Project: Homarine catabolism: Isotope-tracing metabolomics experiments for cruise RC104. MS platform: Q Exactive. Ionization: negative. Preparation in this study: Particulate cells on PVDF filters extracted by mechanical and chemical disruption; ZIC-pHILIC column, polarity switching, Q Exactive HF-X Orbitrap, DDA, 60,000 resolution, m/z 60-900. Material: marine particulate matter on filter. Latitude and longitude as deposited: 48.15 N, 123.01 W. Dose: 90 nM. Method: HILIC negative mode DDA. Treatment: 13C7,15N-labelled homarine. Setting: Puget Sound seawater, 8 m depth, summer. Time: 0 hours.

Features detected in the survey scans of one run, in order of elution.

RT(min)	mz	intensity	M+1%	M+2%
10.94	159.0667	3.0e4	-	-
10.94	171.8309	2.8e4	-	-
10.94	121.0283	2.7e4	-	-
10.94	162.0663	2.3e4	-	-
10.94	172.0619	2.2e4	-	-
10.94	61.0022	2.0e4	-	-
10.94	94.9629	1.3e4	-	-
10.94	130.5020	1.2e4	-	-
10.96	61.1150	8.5e4	-	-
10.96	170.8808	2.7e4	-	-
10.96	102.0183	2.5e4	-	-
10.96	96.9589	2.1e4	-	-
10.96	97.2156	2.1e4	-	-
10.98	160.0605	3.6e4	-	-
11.00	160.8427	3.4e4	-	-
11.00	171.9135	2.3e4	-	-
11.00	174.8600	1.3e4	-	-
11.00	143.0338	1.3e4	-	-
11.03	157.0608	3.7e4	-	-
11.03	116.9164	2.6e4	-	-
11.03	99.0186	2.4e4	-	-
11.03	242.7863	2.3e4	-	-
11.03	150.8864	1.4e4	-	-
11.05	190.8762	5.1e4	-	-
11.05	62.9841	2.8e4	-	-
11.05	73.0282	2.8e4	-	-
11.05	238.7921	1.9e4	-	-
11.05	150.8597	1.6e4	-	-
11.05	202.8596	1.5e4	-	-
11.06	136.8797	3.7e4	-	-
11.06	188.8471	3.0e4	-	-
11.06	190.8441	2.2e4	-	-
11.06	128.9979	2.1e4	-	-
11.06	236.1134	1.8e4	-	-
11.06	61.0266	1.5e4	-	-
11.06	123.6524	1.3e4	-	-
11.09	61.0166	8.1e4	-	-
11.09	286.1061	3.6e4	-	-
11.09	186.8499	2.2e4	-	-
11.09	168.8837	2.0e4	-	-
11.09	96.0554	1.5e4	-	-
11.09	211.9117	1.5e4	-	-
11.11	135.0287	5.3e4	-	-
11.11	240.7891	3.9e4	-	-
11.11	135.8829	3.7e4	-	-
11.11	112.9290	1.4e4	-	-
11.11	137.8907	1.1e4	-	-
11.13	214.8585	7.1e4	24	53
11.13	187.8826	2.8e4	-	-
11.13	230.8030	2.3e4	-	-
11.13	282.7705	1.9e4	-	-
11.13	61.0140	1.9e4	-	-
11.13	61.0050	1.2e4	-	-
11.14	208.8423	7.5e4	-	-
11.14	61.0168	5.3e4	-	-
11.14	96.9532	3.6e4	-	-
11.14	161.9018	3.2e4	-	-
11.14	198.9536	2.8e4	-	-
11.14	115.9197	2.7e4	-	-
11.14	210.8396	2.6e4	-	-
11.14	61.9981	2.5e4	-	-
11.14	229.8065	2.2e4	-	-
11.14	222.8230	2.0e4	-	-
11.14	192.8734	1.5e4	-	-
11.14	123.6976	1.2e4	-	-
11.17	212.8612	6.5e4	-	-
11.17	172.9101	3.4e4	-	-
11.17	130.8970	3.0e4	-	-
11.17	128.8815	2.2e4	-	-
11.17	101.0231	1.9e4	-	-
11.17	191.8769	1.9e4	-	-
11.17	165.0395	1.6e4	-	-
11.18	206.8453	8.9e4	-	-
11.18	225.8122	5.6e4	-	-
11.18	96.9623	4.3e4	-	-
11.18	217.0293	3.0e4	-	-
11.18	248.9731	1.8e4	-	-
11.18	264.8364	1.5e4	-	-
11.18	92.0492	1.3e4	-	-
11.21	148.8628	6.7e4	-	-
11.21	96.9533	4.1e4	-	-
11.21	168.8311	2.3e4	-	-
11.21	284.7675	1.6e4	-	-
11.21	163.0425	1.6e4	-	-
11.21	62.9841	1.4e4	-	-
11.23	122.0348	8.9e4	-	-
11.23	131.0351	8.3e4	-	-
11.23	65.0132	8.0e4	-	-
11.23	136.0504	7.7e4	-	-
11.23	204.8480	7.5e4	-	-
11.23	133.0508	6.9e4	-	-
11.23	90.0084	4.1e4	-	-
11.23	149.0458	3.5e4	-	-
11.23	121.0395	3.5e4	-	-
11.23	207.8459	3.5e4	-	-
11.23	116.0241	3.1e4	-	-
11.23	144.0556	3.0e4	-	-
11.23	169.9164	2.9e4	-	-
11.23	189.0773	2.9e4	-	-
11.23	152.0455	2.8e4	-	-
11.23	96.9861	2.1e4	-	-
11.23	133.0396	2.0e4	-	-
11.23	204.8567	1.9e4	-	-
11.23	161.0450	1.7e4	-	-
11.23	164.0455	1.6e4	-	-
11.23	89.0132	1.6e4	-	-
11.23	112.0391	1.4e4	-	-
11.23	138.0298	1.3e4	-	-
11.25	171.8307	4.0e4	-	-
11.25	189.8798	3.0e4	-	-
11.25	209.8432	1.5e4	-	-
11.27	61.0361	4.1e4	-	-
11.27	211.2788	2.8e4	-	-
11.27	202.8596	2.4e4	-	-
11.27	186.9238	2.4e4	-	-
11.27	96.7223	2.3e4	-	-
11.27	248.8674	1.3e4	-	-
11.29	166.8357	5.4e4	-	-
11.29	159.8441	2.0e4	-	-
11.29	132.8990	1.8e4	-	-
11.29	61.0030	1.5e4	-	-
11.29	266.8336	1.2e4	-	-
11.31	136.8620	8.0e4	-	-
11.31	110.9332	6.2e4	-	-
11.31	166.8340	5.3e4	-	-
11.31	184.8933	4.8e4	-	-
11.31	243.0985	2.6e4	-	-
11.31	138.8590	1.8e4	-	-
11.31	76.9576	1.8e4	-	-
11.31	210.9313	1.3e4	-	-
11.33	131.0352	9.3e4	-	-
11.33	122.0348	9.0e4	-	-
11.33	118.0398	7.8e4	-	-
11.33	61.0168	6.6e4	-	-
11.33	171.0667	5.9e4	-	-
11.33	159.0667	5.3e4	-	-
11.33	175.0616	3.8e4	-	-
11.33	65.9972	3.6e4	-	-
11.33	228.9039	3.6e4	-	-
11.33	155.8647	3.3e4	-	-
11.33	69.0081	2.6e4	-	-
11.33	246.8701	2.2e4	-	-
11.33	118.9505	1.8e4	-	-
11.33	173.8281	1.5e4	-	-
11.33	229.9047	1.5e4	-	-
11.33	132.9514	1.4e4	-	-
11.36	158.8457	5.6e4	-	-
11.36	226.9067	3.9e4	-	-
11.36	161.8414	2.9e4	-	-
11.36	186.8904	2.8e4	-	-
11.36	242.0795	2.3e4	-	-
11.36	292.0722	2.1e4	-	-
11.36	118.0497	1.8e4	-	-
11.36	193.8148	1.8e4	-	-
11.36	227.9072	1.5e4	-	-
11.36	208.9085	1.5e4	-	-
11.36	176.8251	1.4e4	-	-
11.37	209.9484	7.5e4	-	-
11.37	166.9270	5.9e4	-	-
11.37	107.0238	5.2e4	-	-
11.37	201.8014	4.6e4	-	-
11.37	208.9403	4.5e4	-	-
11.37	171.8311	4.1e4	-	-
11.37	151.9502	3.9e4	-	-
11.37	210.9379	2.8e4	-	-
11.37	172.8311	2.6e4	-	-
11.37	61.0363	1.9e4	-	-
11.40	152.9467	6.9e4	16	28
11.40	141.0003	4.3e4	-	-
11.40	94.9628	2.9e4	-	-
11.40	224.9180	2.3e4	-	-
11.40	168.9242	2.1e4	-	-
11.40	190.9422	1.7e4	-	-
11.40	210.0777	1.6e4	-	-
11.42	61.1150	7.1e4	-	-
11.42	318.0956	4.9e4	-	-
11.42	211.2787	3.2e4	-	-
11.42	116.9272	3.2e4	-	-
11.42	174.9400	1.7e4	-	-
11.42	92.9661	1.2e4	-	-
11.44	129.0181	9.3e4	-	-
11.44	171.0054	4.6e4	-	-
11.44	115.0388	3.1e4	-	-
11.44	71.0125	2.3e4	-	-
11.44	77.9683	2.0e4	-	-
11.44	140.9182	1.5e4	-	-
11.44	197.0214	1.5e4	-	-
11.47	150.9370	2.0e4	-	-
11.47	194.9051	1.5e4	-	-
11.47	239.1397	1.4e4	-	-
11.47	96.9532	1.2e4	-	-
11.49	61.0169	4.9e4	-	-
11.49	85.0282	4.0e4	-	-
11.49	154.9462	2.2e4	-	-
11.49	163.9864	2.0e4	-	-
11.49	248.9729	1.7e4	-	-
11.49	130.0497	1.5e4	-	-
11.49	61.0256	1.4e4	-	-
11.49	125.8979	1.3e4	-	-
11.51	172.9570	6.4e4	-	-
